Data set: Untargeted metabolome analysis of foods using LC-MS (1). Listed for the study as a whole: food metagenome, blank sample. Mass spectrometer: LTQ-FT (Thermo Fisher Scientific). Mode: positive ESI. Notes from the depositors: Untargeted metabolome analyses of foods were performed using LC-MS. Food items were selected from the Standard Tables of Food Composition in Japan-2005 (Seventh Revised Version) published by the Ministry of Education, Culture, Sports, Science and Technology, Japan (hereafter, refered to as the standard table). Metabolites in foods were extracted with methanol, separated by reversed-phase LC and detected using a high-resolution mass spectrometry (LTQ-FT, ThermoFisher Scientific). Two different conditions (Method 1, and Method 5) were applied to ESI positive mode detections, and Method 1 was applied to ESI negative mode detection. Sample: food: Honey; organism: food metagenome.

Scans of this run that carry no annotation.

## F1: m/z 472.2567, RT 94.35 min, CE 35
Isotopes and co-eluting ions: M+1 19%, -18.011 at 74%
454.374; 100,
422.675; 52,
437.447; 46,
248.979; 35,
379.199; 35,
381.991; 32,
335.116; 30,
387.983; 29,
269.010; 26,
435.883; 26,
377.309; 25,
419.435; 25,
282.240; 22,
210.994; 21,
371.358; 20,
436.492; 19,
430.792; 15,
385.210; 15

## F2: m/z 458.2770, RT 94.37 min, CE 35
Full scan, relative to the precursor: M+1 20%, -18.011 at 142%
440.240; 100,
441.339; 54,
422.715; 42,
426.972; 34,
439.419; 30,
225.224; 30,
283.221; 26,
428.238; 23,
170.853; 22,
359.696; 21,
412.232; 18,
399.352; 17,
227.768; 16,
409.221; 16,
328.322; 15,
355.212; 14,
169.010; 14,
421.920; 13

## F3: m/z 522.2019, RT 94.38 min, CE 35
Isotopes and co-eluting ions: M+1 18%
486.833; 100,
327.032; 53,
406.957; 50,
227.054; 47,
503.817; 41,
436.377; 30,
345.204; 27,
335.250; 27,
504.940; 21,
428.526; 17,
440.676; 17,
448.372; 15,
390.287; 15,
485.501; 14,
296.361; 14,
340.746; 13,
493.141; 11,
505.572; 11

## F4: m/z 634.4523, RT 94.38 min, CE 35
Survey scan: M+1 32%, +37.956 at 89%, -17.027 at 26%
617.349; 100,
291.238; 8,
529.317; 5,
335.303; 4,
471.420; 4,
379.083; 4,
574.413; 4,
614.133; 3,
491.661; 3,
568.242; 3,
381.085; 2,
602.744; 2,
615.513; 2,
297.203; 2,
491.035; 2,
469.064; 2,
472.156; 2,
502.542; 2

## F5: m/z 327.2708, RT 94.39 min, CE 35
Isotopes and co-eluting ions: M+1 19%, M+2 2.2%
310.245; 100,
279.273; 19,
297.175; 17,
311.237; 7,
250.131; 5,
228.219; 4,
282.062; 4,
211.222; 3,
213.083; 3,
214.087; 3,
96.998; 2,
200.050; 2,
293.254; 2,
129.829; 2,
254.191; 2,
144.028; 2,
147.012; 2,
167.012; 2

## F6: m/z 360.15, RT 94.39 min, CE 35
341.314; 100,
342.271; 57,
324.941; 53,
251.160; 30,
265.327; 19,
252.223; 16,
247.257; 9,
306.849; 5,
311.133; 4,
343.346; 4,
288.993; 4,
323.277; 3,
179.992; 3,
199.046; 3,
316.282; 3,
162.905; 3,
137.104; 3,
332.080; 3

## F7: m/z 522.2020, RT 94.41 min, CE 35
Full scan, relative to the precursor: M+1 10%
487.197; 100,
477.176; 89,
504.352; 74,
486.551; 73,
400.767; 54,
481.650; 54,
396.220; 39,
347.078; 38,
322.996; 37,
359.143; 34,
281.118; 34,
265.118; 33,
503.175; 31,
300.161; 30,
324.829; 27,
189.094; 24,
223.028; 15,
363.278; 10

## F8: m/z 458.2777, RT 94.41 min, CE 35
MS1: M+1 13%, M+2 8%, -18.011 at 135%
440.460; 100,
427.376; 32,
441.403; 25,
169.111; 23,
137.134; 23,
391.476; 22,
422.242; 21,
255.225; 19,
417.005; 18,
302.275; 17,
206.942; 16,
183.838; 15,
389.250; 15,
253.064; 14,
380.155; 14,
426.453; 11,
336.012; 11,
404.908; 11

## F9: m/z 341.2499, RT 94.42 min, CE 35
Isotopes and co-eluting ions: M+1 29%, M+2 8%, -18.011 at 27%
323.358; 100,
305.107; 7,
173.084; 7,
143.027; 6,
158.977; 5,
211.079; 3,
247.276; 3,
295.303; 2,
169.047; 2,
134.946; 2,
324.260; 2,
120.959; 2,
251.233; 2,
109.076; 1,
179.223; 1,
149.043; 1,
314.810; 1,
306.087; 1

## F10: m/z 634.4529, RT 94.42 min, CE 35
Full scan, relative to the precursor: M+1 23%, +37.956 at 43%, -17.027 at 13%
617.253; 100,
235.106; 6,
603.494; 3,
530.758; 3,
247.224; 3,
291.219; 3,
431.109; 3,
317.065; 3,
385.304; 3,
262.818; 3,
335.100; 3,
289.321; 2,
293.889; 2,
424.858; 2,
528.840; 2,
441.269; 2,
472.309; 2,
327.702; 2

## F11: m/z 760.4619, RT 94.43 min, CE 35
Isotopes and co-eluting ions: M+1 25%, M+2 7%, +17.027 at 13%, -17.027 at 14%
743.027; 100,
603.360; 43,
637.029; 26,
743.752; 16,
639.702; 14,
724.351; 10,
373.205; 7,
551.977; 7,
298.887; 6,
263.245; 5,
300.918; 4,
357.229; 3

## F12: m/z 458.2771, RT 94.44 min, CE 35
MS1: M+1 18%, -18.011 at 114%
440.100; 100,
441.256; 71,
409.233; 30,
423.431; 18,
355.978; 14,
202.895; 13,
175.202; 11,
146.934; 9,
189.153; 9,
157.097; 8,
404.701; 8,
277.159; 7,
195.114; 7,
267.144; 7,
241.106; 7,
259.320; 6,
431.724; 6,
345.287; 6

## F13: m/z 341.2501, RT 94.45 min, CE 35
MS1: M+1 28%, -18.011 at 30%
323.340; 100,
251.183; 4,
173.007; 4,
143.024; 4,
245.295; 4,
247.188; 3,
159.072; 3,
305.267; 3,
169.150; 3,
183.095; 3,
149.102; 3,
200.987; 3,
151.061; 3,
295.327; 3,
211.132; 2,
241.095; 2,
299.349; 2,
133.061; 2

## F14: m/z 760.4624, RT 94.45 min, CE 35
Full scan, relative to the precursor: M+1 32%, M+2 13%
743.202; 100,
373.125; 12,
639.244; 10,
741.996; 6,
598.817; 6,
743.949; 4,
308.882; 4,
282.796; 3,
265.189; 3,
642.467; 2,
249.226; 2,
600.823; 2,
725.547; 2,
355.306; 2,
523.116; 2,
631.950; 2,
261.012; 2,
338.890; 2

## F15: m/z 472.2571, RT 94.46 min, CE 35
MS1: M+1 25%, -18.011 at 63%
454.244; 100,
455.173; 36,
436.322; 21,
418.859; 20,
463.143; 19,
423.197; 17,
401.406; 14,
376.114; 13,
370.752; 10,
385.301; 10,
328.188; 10,
182.993; 10,
249.279; 9,
327.292; 8,
191.181; 7,
402.148; 7,
424.879; 6,
391.114; 6

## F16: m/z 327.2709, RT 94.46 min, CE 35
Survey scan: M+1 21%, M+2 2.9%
310.176; 100,
297.305; 28,
279.191; 12,
282.113; 8,
156.080; 8,
250.191; 7,
311.228; 6,
295.975; 5,
288.860; 5,
170.075; 4,
154.916; 4,
129.131; 3,
261.950; 3,
129.999; 3,
100.943; 3,
253.296; 2,
201.946; 2,
196.252; 2

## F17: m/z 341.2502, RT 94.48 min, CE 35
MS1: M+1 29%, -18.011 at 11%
323.275; 100,
142.864; 7,
247.300; 5,
197.159; 4,
324.105; 4,
210.822; 4,
193.227; 4,
201.085; 4,
183.149; 4,
295.082; 4,
223.179; 3,
295.688; 3,
169.162; 3,
299.175; 3,
156.967; 3,
147.080; 3,
271.295; 2,
171.087; 2

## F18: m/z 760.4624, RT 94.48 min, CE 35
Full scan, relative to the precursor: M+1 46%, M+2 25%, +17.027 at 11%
743.370; 100,
445.357; 7,
639.204; 6,
373.279; 6,
595.063; 5,
593.297; 4,
489.146; 3,
357.302; 3,
699.393; 3,
741.223; 3,
385.259; 3,
580.537; 2,
552.093; 2,
707.278; 2,
688.187; 2,
221.137; 1,
225.173; 1,
281.248; 1

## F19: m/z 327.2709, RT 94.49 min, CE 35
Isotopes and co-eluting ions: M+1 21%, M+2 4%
310.204; 100,
297.072; 19,
279.239; 10,
292.244; 7,
311.096; 5,
250.141; 5,
213.874; 5,
282.133; 4,
143.075; 3,
228.161; 3,
249.056; 2,
224.972; 1,
169.008; 1,
215.912; 1,
230.950; 1,
254.299; 1,
157.952; 1,
118.139; 1

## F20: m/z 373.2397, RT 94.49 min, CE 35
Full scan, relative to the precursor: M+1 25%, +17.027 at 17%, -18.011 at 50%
355.286; 100,
279.310; 25,
281.225; 17,
243.057; 14,
265.062; 12,
356.329; 11,
314.064; 9,
339.338; 9,
345.144; 9,
283.199; 9,
273.173; 8,
210.905; 8,
207.177; 8,
163.087; 7,
338.209; 7,
326.986; 6,
129.088; 6,
303.181; 5

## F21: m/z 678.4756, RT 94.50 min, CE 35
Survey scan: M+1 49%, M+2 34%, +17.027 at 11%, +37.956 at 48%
661.374; 100,
660.325; 21,
291.225; 14,
316.999; 8,
617.312; 6,
629.108; 5,
234.949; 5,
423.416; 5,
498.224; 5,
431.676; 4,
632.152; 4,
443.397; 4,
634.416; 3,
335.176; 3,
193.099; 3,
515.214; 3,
268.098; 3,
646.733; 3

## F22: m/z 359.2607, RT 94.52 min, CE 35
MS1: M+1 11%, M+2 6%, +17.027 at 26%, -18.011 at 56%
341.269; 100,
251.247; 31,
265.236; 14,
247.175; 6,
233.062; 4,
323.311; 2,
315.189; 2,
149.089; 2,
121.050; 2

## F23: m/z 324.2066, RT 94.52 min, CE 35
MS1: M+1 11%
268.155; 100,
212.067; 3

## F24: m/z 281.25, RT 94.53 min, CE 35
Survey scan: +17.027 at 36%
239.255; 100,
263.139; 44,
183.109; 20,
223.272; 15,
221.130; 6,
264.159; 5,
133.119; 5,
160.985; 5,
95.059; 4,
107.033; 4,
123.074; 4,
109.137; 4,
175.069; 4,
237.780; 4,
253.222; 4,
124.990; 4,
264.922; 3,
147.002; 3

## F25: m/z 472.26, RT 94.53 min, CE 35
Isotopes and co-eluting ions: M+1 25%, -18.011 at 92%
454.398; 100,
453.692; 87,
455.488; 49,
419.063; 40,
191.059; 37,
425.290; 33,
367.454; 28,
431.117; 25,
395.316; 23,
368.081; 23,
393.940; 21,
213.254; 20,
176.894; 18,
405.490; 18,
293.191; 16,
400.667; 15,
273.273; 14,
180.208; 14

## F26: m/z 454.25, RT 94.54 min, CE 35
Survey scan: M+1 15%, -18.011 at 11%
435.441; 100,
436.231; 81,
405.224; 39,
400.919; 33,
418.771; 30,
231.039; 29,
425.419; 27,
373.198; 22,
317.375; 20,
445.260; 20,
354.202; 16,
132.891; 16,
208.977; 14,
363.885; 14,
250.258; 13,
279.065; 13,
426.480; 12,
437.015; 12

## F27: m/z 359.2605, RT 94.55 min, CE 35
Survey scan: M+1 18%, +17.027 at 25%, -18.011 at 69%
341.321; 100,
251.300; 68,
247.200; 12,
323.334; 7,
315.296; 6,
269.332; 6,
342.306; 4,
350.165; 4,
212.024; 4,
187.167; 2,
191.061; 2,
92.923; 2,
332.732; 2,
239.275; 2,
262.855; 2,
237.186; 1,
233.231; 1

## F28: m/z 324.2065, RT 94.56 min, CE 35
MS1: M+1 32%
268.245; 100,
211.927; 3,
305.929; 1

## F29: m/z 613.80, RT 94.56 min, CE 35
595.745; 100,
596.468; 84,
542.179; 29,
237.166; 24,
371.423; 19,
597.631; 18,
581.683; 18,
508.173; 15,
357.249; 15,
478.712; 13,
471.167; 11,
285.057; 10,
547.219; 10,
468.233; 10,
317.660; 10,
477.464; 10,
585.712; 10,
420.292; 9

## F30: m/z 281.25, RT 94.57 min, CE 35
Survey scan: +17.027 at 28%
239.242; 100,
263.206; 78,
182.988; 36,
205.226; 13,
197.146; 12,
123.057; 11,
235.022; 10,
95.021; 10,
223.270; 9,
108.949; 6,
120.966; 5,
174.859; 5,
155.118; 5,
141.062; 5,
80.988; 4,
193.098; 4,
133.046; 4,
211.216; 3

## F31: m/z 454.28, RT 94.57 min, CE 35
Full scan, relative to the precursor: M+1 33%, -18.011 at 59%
436.179; 100,
363.914; 35,
435.429; 32,
419.060; 28,
177.084; 20,
408.853; 20,
277.070; 15,
299.321; 14,
327.040; 13,
280.195; 13,
400.467; 13,
423.181; 12,
267.226; 12,
401.376; 11,
378.408; 11,
373.442; 11,
186.955; 10,
166.999; 10

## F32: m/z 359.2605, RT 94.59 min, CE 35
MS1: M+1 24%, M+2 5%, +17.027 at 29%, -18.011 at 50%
341.400; 100,
251.233; 30,
265.293; 16,
340.731; 10,
315.274; 4,
247.106; 4,
323.241; 3,
253.209; 3,
233.227; 2,
229.265; 2,
254.859; 1,
310.150; 1,
303.059; 1,
149.046; 1

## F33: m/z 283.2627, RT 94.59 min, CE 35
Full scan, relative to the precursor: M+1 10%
265.269; 100,
247.163; 49,
225.011; 14,
135.151; 10,
109.086; 8,
165.007; 6,
101.081; 5,
121.143; 5,
235.125; 5,
115.013; 5,
163.000; 5,
239.142; 5,
227.011; 4,
256.886; 4,
91.120; 4,
149.073; 4,
274.217; 4,
137.060; 4

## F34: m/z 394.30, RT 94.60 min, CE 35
377.063; 100,
376.184; 82,
363.028; 68,
351.348; 35,
358.750; 22,
218.946; 19,
304.010; 17,
159.943; 14,
281.340; 13,
123.124; 10,
155.117; 9,
237.259; 8,
327.287; 8,
341.242; 7,
334.214; 7,
347.928; 6,
243.292; 6

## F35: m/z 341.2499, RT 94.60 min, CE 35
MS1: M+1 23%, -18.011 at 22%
325.202; 100,
249.253; 6,
307.309; 5,
326.066; 3,
311.975; 3,
111.126; 2,
123.083; 2,
308.241; 2,
109.092; 2,
206.977; 1,
268.823; 1,
124.981; 1,
316.032; 1,
314.072; 1

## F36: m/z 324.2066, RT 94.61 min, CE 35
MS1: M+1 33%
268.208; 100,
212.095; 3

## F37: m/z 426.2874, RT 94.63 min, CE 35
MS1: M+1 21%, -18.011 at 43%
408.384; 100,
407.468; 60,
357.273; 47,
281.248; 39,
332.262; 28,
380.160; 26,
339.404; 24,
331.360; 21,
391.160; 16,
382.143; 15,
226.100; 14,
208.834; 12,
409.369; 11,
319.279; 11,
283.699; 10,
390.391; 10,
211.212; 10,
191.058; 9

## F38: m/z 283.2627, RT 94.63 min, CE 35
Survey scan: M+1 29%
265.254; 100,
247.259; 51,
101.050; 24,
225.041; 24,
227.262; 21,
109.123; 17,
241.277; 16,
135.082; 16,
177.074; 14,
120.983; 10,
163.186; 10,
114.950; 9,
191.186; 8,
194.788; 8,
150.932; 7,
239.227; 6,
107.009; 5,
137.004; 5

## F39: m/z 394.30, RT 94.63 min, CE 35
376.460; 100,
377.317; 48,
125.035; 35,
141.061; 33,
345.879; 32,
223.998; 11,
273.821; 8,
237.215; 6,
229.139; 5

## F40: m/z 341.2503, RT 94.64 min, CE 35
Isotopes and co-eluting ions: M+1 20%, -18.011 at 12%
325.305; 100,
307.271; 8,
160.853; 4,
108.997; 3,
289.068; 2,
198.809; 2,
137.023; 2,
141.079; 2,
206.999; 2,
185.066; 1,
283.341; 1,
271.252; 1,
257.252; 1,
293.180; 1,
273.001; 1

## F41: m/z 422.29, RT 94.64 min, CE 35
404.141; 100,
355.159; 86,
265.303; 52,
281.210; 45,
337.193; 44,
373.103; 35,
267.261; 34,
275.117; 27,
405.226; 26,
175.113; 26,
390.954; 25,
369.343; 22,
243.218; 21,
287.076; 17,
280.222; 16,
387.155; 16,
225.021; 15,
357.195; 15

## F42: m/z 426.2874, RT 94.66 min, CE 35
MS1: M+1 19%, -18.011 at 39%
408.173; 100,
407.293; 48,
372.364; 41,
322.354; 32,
390.681; 32,
366.887; 23,
352.000; 17,
354.813; 13,
357.034; 13,
354.130; 12,
154.113; 11,
315.125; 11,
281.306; 10,
377.092; 10,
397.241; 9,
324.092; 9,
133.062; 9,
396.467; 8

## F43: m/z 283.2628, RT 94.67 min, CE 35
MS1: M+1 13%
265.320; 100,
247.163; 74,
225.046; 16,
120.976; 14,
135.111; 12,
95.024; 11,
149.016; 10,
209.264; 10,
198.913; 9,
123.034; 6,
191.157; 6,
213.065; 6,
169.186; 5,
96.890; 5,
124.953; 5,
114.929; 4,
226.988; 4,
237.030; 4

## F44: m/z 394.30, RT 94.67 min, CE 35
376.213; 100,
377.344; 32,
327.374; 23,
249.053; 22,
309.257; 21,
353.158; 19,
341.210; 18,
359.184; 18,
302.289; 14,
151.917; 14,
351.260; 12,
365.356; 11,
317.248; 9,
223.188; 9,
146.808; 8,
234.110; 8,
379.083; 7,
201.006; 6

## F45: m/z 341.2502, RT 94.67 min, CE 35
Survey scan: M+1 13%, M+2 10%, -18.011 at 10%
325.303; 100,
307.072; 12,
201.074; 6,
161.140; 5,
110.973; 5,
283.266; 3,
326.146; 3,
249.208; 2,
312.071; 2,
151.093; 2,
241.011; 2,
247.114; 2,
255.042; 2,
242.785; 1,
270.850; 1,
189.027; 1,
267.242; 1,
273.124; 1

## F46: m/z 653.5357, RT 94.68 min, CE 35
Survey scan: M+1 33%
635.686; 100,
359.093; 34,
454.208; 31,
443.455; 25,
407.064; 19,
389.198; 19,
636.448; 17,
586.097; 12

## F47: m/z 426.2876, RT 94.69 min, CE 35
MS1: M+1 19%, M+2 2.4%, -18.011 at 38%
408.091; 100,
235.003; 27,
337.013; 17,
390.409; 16,
384.292; 16,
281.148; 15,
370.363; 14,
302.959; 12,
250.806; 12,
406.891; 12,
195.056; 11,
126.989; 8,
408.898; 8,
227.256; 8,
340.422; 7,
202.891; 7,
391.047; 6,
375.275; 6

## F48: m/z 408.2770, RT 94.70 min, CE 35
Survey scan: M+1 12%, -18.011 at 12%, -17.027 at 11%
390.178; 100,
355.085; 73,
319.166; 22,
151.131; 16,
373.099; 16,
163.179; 16,
343.063; 14,
252.061; 13,
281.308; 13,
391.052; 12,
118.898; 11,
165.215; 10,
207.216; 7,
140.119; 5,
320.240; 5,
265.227; 4,
378.279; 4

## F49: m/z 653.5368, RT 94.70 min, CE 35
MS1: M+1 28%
635.630; 100,
401.418; 17,
599.648; 17,
265.144; 15,
607.077; 13,
443.294; 13,
389.131; 7,
425.358; 6,
295.017; 6,
391.424; 6,
524.360; 5,
579.044; 4,
523.396; 4,
399.104; 3,
428.865; 3,
201.009; 2,
323.247; 2,
387.258; 2

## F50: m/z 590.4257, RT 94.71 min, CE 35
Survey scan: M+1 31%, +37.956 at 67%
573.266; 100,
335.356; 6,
447.263; 5,
389.095; 3,
353.902; 3,
225.125; 3,
529.437; 2,
299.337; 2,
265.102; 2,
239.038; 2,
322.960; 2,
463.431; 2,
531.418; 2,
537.520; 2,
206.791; 2,
544.370; 2

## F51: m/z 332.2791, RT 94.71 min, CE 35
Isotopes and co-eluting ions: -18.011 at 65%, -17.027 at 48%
315.011; 100,
283.046; 96,
279.215; 78,
314.096; 62,
221.196; 50,
300.729; 30,
166.907; 29,
207.260; 27,
163.202; 26,
247.146; 21,
261.120; 20,
159.198; 18,
297.365; 18,
153.008; 17,
188.952; 15,
221.850; 13,
174.942; 12,
302.242; 12

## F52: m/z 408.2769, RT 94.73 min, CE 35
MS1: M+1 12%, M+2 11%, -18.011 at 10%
265.275; 100,
343.357; 62,
389.392; 47,
372.977; 42,
359.323; 35,
367.078; 35,
245.984; 33,
177.143; 33,
285.355; 31,
287.303; 26,
147.099; 19,
355.099; 18,
323.291; 14,
224.891; 12,
171.054; 12,
317.055; 10,
254.291; 9

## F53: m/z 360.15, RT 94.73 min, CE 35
341.324; 100,
342.171; 90,
324.927; 59,
251.267; 33,
311.139; 19,
265.260; 17,
252.133; 14,
342.950; 9,
323.360; 9,
163.067; 8,
180.024; 6,
258.937; 6,
232.873; 5,
248.301; 4,
211.029; 3,
266.295; 3,
127.074; 3,
151.055; 2

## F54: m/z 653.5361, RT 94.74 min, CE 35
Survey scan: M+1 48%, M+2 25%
635.666; 100,
636.460; 17,
585.932; 16,
634.464; 16,
301.130; 14,
445.367; 11,
286.070; 9,
549.862; 8,
597.522; 7,
599.653; 7,
523.557; 6,
481.364; 6,
617.256; 5,
389.172; 5,
355.374; 5,
473.035; 5,
377.226; 5,
563.187; 3

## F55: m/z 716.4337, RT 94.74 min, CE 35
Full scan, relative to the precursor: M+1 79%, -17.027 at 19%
699.254; 100,
595.207; 5,
697.820; 5,
655.197; 5,
225.141; 4,
373.345; 3,
311.251; 3,
479.090; 2,
555.041; 2,
567.123; 2,
507.519; 2,
461.999; 2,
417.247; 2,
627.334; 2,
586.221; 1,
667.137; 1,
505.228; 1,
716.444; 1

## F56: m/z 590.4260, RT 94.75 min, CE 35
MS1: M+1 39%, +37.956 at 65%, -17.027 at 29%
573.263; 100,
291.239; 13,
379.055; 5,
361.309; 3,
235.095; 3,
563.402; 2,
529.289; 2,
447.314; 2,
254.965; 2,
523.210; 2,
176.940; 2,
545.206; 2,
211.173; 1,
553.608; 1,
485.159; 1,
279.008; 1,
555.063; 1,
349.980; 1

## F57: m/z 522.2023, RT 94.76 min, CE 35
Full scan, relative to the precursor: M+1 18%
504.563; 100,
486.421; 84,
505.745; 50,
340.388; 45,
455.131; 45,
195.165; 40,
481.192; 36,
478.438; 36,
401.679; 30,
438.316; 29,
472.465; 28,
479.322; 28,
459.431; 24,
309.232; 23,
482.583; 21,
506.949; 20,
450.101; 13,
452.971; 9

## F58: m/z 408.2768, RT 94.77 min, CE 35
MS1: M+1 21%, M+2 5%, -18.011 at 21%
390.263; 100,
341.231; 26,
373.020; 17,
267.187; 16,
392.457; 11,
358.854; 10,
357.112; 10,
227.145; 9,
247.115; 9,
366.950; 8,
261.015; 7,
355.029; 7,
265.001; 6,
189.059; 5,
377.324; 5,
354.236; 5,
281.325; 4,
229.206; 4

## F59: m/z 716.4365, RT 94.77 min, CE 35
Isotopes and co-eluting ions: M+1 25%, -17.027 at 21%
699.284; 100,
595.236; 16,
373.234; 15,
573.932; 11,
681.088; 8,
692.987; 8,
506.447; 6,
510.573; 6,
401.272; 6,
655.185; 6,
642.523; 5,
416.816; 5,
464.812; 4,
463.030; 4,
299.303; 4,
593.546; 4,
438.403; 3,
467.271; 3

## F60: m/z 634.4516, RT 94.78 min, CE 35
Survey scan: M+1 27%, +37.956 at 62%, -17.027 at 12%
617.363; 100,
335.211; 9,
403.158; 4,
492.974; 4,
491.465; 4,
343.214; 3,
291.057; 3,
606.489; 2,
511.536; 2,
224.138; 2,
490.082; 2,
279.137; 2,
378.708; 2,
580.507; 1,
265.275; 1,
485.401; 1,
444.341; 1,
556.193; 1
